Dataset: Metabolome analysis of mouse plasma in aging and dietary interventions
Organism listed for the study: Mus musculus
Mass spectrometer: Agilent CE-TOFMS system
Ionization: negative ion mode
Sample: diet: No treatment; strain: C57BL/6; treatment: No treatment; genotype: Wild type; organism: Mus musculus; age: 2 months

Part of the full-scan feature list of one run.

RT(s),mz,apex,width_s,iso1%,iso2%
781,120.172,7.2e3,17,-,-
781,121.214,2.2e3,7,-,-
781,121.380,2.0e3,7,-,-
781,61.495,1.7e3,5,-,-
782,118.236,1.9e3,11,-,-
782,118.729,1.7e3,9,-,-
782,61.627,1.7e3,5,-,-
782,666.024,1.5e3,106,-,-
782,60.726,3.0e3,4,-,-
783,61.819,1.5e3,9,-,-
783,187.100,1.4e3,3,-,-
784,120.626,3.4e3,5,-,-
784,106.021,1.9e3,13,-,-
784,682.029,1.5e3,24,-,-
784,61.728,1.4e3,7,-,-
784,62.085,1.4e3,11,-,-
784,58.910,4.1e3,6,-,-
784,61.213,2.2e3,8,-,-
784,152.063,1.8e3,9,-,-
785,123.992,1.7e3,10,-,-
786,60.184,6.3e3,3,-,-
786,134.043,2.9e3,158,-,-
786,62.116,1.3e3,7,-,-
786,58.937,4.6e3,6,-,-
786,58.847,4.0e3,9,-,-
786,92.598,1.6e3,4,-,-
787,120.395,4.4e3,8,-,-
787,194.983,2.8e3,11,-,-
788,119.898,7.3e3,6,-,-
788,58.900,3.8e3,7,-,-
788,120.249,5.4e3,5,-,-
788,120.753,2.9e3,5,-,-
788,121.393,1.8e3,5,-,-
789,118.666,1.6e3,5,-,-
790,120.536,3.5e3,4,-,-
790,60.745,3.1e3,7,-,-
790,120.287,5.2e3,7,-,-
790,103.010,2.6e3,3,-,-
792,61.172,2.3e3,4,-,-
792,294.982,1.9e3,36,-,-
792,58.941,4.4e3,6,-,-
792,61.144,2.5e3,5,-,-
792,120.958,2.5e3,9,-,-
792,60.908,2.5e3,4,-,-
792,61.253,2.3e3,5,-,-
792,61.481,2.0e3,4,-,-
792,72.995,1.6e3,168,-,-
793,120.332,4.7e3,7,-,-
793,152.059,1.7e3,5,-,-
793,61.929,1.4e3,8,-,-
794,118.173,1.9e3,7,-,-
794,124.992,1.8e3,5,-,-
795,118.926,1.8e3,5,-,-
796,92.520,2.0e3,6,-,-
796,61.628,1.5e3,6,-,-
796,344.976,1.5e3,27,-,-
796,66.000,1.3e3,17,-,-
796,58.669,4.2e3,5,-,-
798,60.143,7.0e3,5,-,-
798,62.028,2.3e3,9,-,-
798,58.967,4.2e3,5,-,-
799,60.166,6.8e3,21,-,-
799,124.035,2.0e3,21,-,-
800,92.341,3.1e3,5,-,-
800,92.548,1.8e3,4,-,-
800,118.932,1.7e3,9,-,-
800,121.560,1.7e3,5,-,-
800,150.047,1.5e3,15,-,-
801,123.993,1.9e3,15,-,-
802,118.831,1.6e3,7,-,-
802,120.331,4.9e3,5,-,-
802,58.972,4.4e3,5,-,-
802,60.446,4.3e3,5,-,-
802,120.644,3.3e3,8,-,-
802,150.043,1.3e3,5,-,-
803,60.572,3.6e3,5,-,-
803,60.954,2.4e3,9,-,-
804,60.211,6.5e3,8,-,-
804,118.590,1.6e3,6,-,-
804,92.196,5.8e3,5,-,-
805,121.380,2.0e3,3,-,-
805,61.604,1.6e3,4,-,-
806,118.046,1.8e3,4,-,-
806,118.780,1.5e3,6,-,-
806,58.909,4.0e3,7,-,-
806,60.527,3.7e3,9,-,-
806,60.736,3.0e3,13,-,-
806,61.090,3.0e3,8,-,-
807,152.059,1.8e3,27,-,-
808,58.941,4.7e3,3,-,-
808,118.451,1.8e3,5,-,-
808,121.445,1.8e3,5,-,-
809,58.883,3.9e3,5,-,-
809,91.035,1.6e3,11,-,-
810,60.166,6.8e3,11,-,-
810,120.791,2.7e3,5,-,-
810,124.040,2.0e3,5,-,-
810,123.988,1.8e3,5,-,-
810,682.020,1.5e3,11,-,-
810,58.718,4.1e3,3,-,-
810,58.616,3.5e3,5,-,-
810,92.476,2.3e3,7,-,-
810,121.586,1.6e3,5,-,-
811,58.691,4.0e3,3,-,-
811,120.740,3.0e3,4,-,-
812,61.308,2.0e3,6,-,-
812,118.933,1.7e3,9,-,-
812,61.751,1.6e3,4,-,-
812,150.048,1.4e3,5,-,-
812,60.559,3.8e3,5,-,-
812,106.021,1.5e3,5,-,-
814,94.018,4.1e3,12,-,-
814,118.185,1.9e3,4,-,-
814,118.476,1.9e3,10,-,-
814,106.025,1.6e3,7,-,-
814,61.545,1.6e3,5,-,-
814,120.689,3.2e3,9,-,-
815,119.981,6.3e3,5,-,-
815,61.281,2.1e3,8,-,-
815,118.078,1.9e3,5,-,-
815,123.993,1.7e3,9,-,-
816,61.436,1.9e3,6,-,-
816,77.023,1.8e3,27,-,-
816,60.373,4.7e3,10,-,-
816,62.140,1.4e3,5,-,-
817,118.571,1.8e3,9,-,-
817,94.991,1.8e3,5,-,-
817,121.611,1.6e3,3,-,-
818,58.972,4.3e3,9,-,-
818,60.645,3.3e3,7,-,-
818,199.967,1.7e3,3,-,-
818,61.737,1.6e3,4,-,-
818,150.048,1.5e3,29,-,-
818,124.040,1.9e3,5,-,-
819,120.172,7.2e3,11,-,-
819,91.035,2.4e3,11,-,-
820,120.497,4.0e3,3,-,-
820,58.883,4.0e3,6,-,-
820,60.514,3.8e3,7,-,-
820,60.913,2.6e3,7,-,-
822,60.288,5.2e3,6,-,-
822,92.442,2.3e3,7,-,-
822,61.190,2.3e3,7,-,-
822,58.941,4.5e3,14,-,-
822,459.030,2.7e3,3,-,-
822,103.005,2.2e3,107,-,-
823,58.785,4.1e3,6,-,-
823,61.162,2.3e3,11,-,-
823,61.372,1.9e3,9,-,-
824,58.909,4.0e3,7,-,-
824,60.554,3.6e3,9,-,-
824,101.025,3.1e3,3,-,-
824,61.838,1.3e3,7,-,-
824,62.028,2.4e3,3,-,-
824,73.031,1.7e3,26,-,-
824,61.472,1.7e3,7,-,-
824,118.983,1.6e3,7,-,-
825,172.993,4.7e3,2,-,-
826,710.050,5.2e3,17,24,-
826,135.032,3.0e3,19,-,-
826,92.475,2.1e3,7,-,-
826,85.029,1.6e3,14,-,-
826,118.958,1.6e3,5,-,-
827,89.474,2.1e3,5,-,-
828,125.005,1.6e3,7,-,-
828,120.280,5.1e3,4,-,-
830,60.581,3.5e3,7,-,-
830,186.041,2.8e3,13,-,-
830,61.646,1.6e3,5,-,-
830,119.987,5.8e3,6,-,-
831,58.820,3.9e3,6,-,-
831,294.981,1.7e3,3,-,-
831,61.605,1.6e3,7,-,-
831,121.727,1.4e3,5,-,-
832,60.184,6.3e3,9,-,-
832,118.933,1.7e3,3,-,-
833,91.031,3.9e3,9,-,-
833,92.291,3.4e3,7,-,-
833,92.336,3.2e3,17,-,-
834,94.016,4.7e3,142,-,-
834,120.600,3.3e3,5,-,-
834,58.793,3.9e3,6,-,-
835,120.408,4.1e3,7,-,-
835,118.021,1.7e3,6,-,-
836,119.936,6.5e3,6,-,-
836,60.618,3.4e3,10,-,-
836,58.589,3.2e3,7,-,-
836,61.144,2.6e3,7,-,-
836,61.172,2.4e3,14,-,-
836,61.285,2.0e3,5,-,-
836,61.573,1.8e3,4,-,-
836,186.046,1.7e3,4,-,-
836,94.993,1.7e3,21,-,-
837,118.489,1.9e3,7,-,-
837,152.059,1.7e3,11,-,-
838,60.202,6.1e3,5,-,-
838,58.865,3.9e3,9,-,-
838,60.854,2.6e3,7,-,-
838,60.645,3.2e3,5,-,-
838,61.700,1.4e3,6,-,-
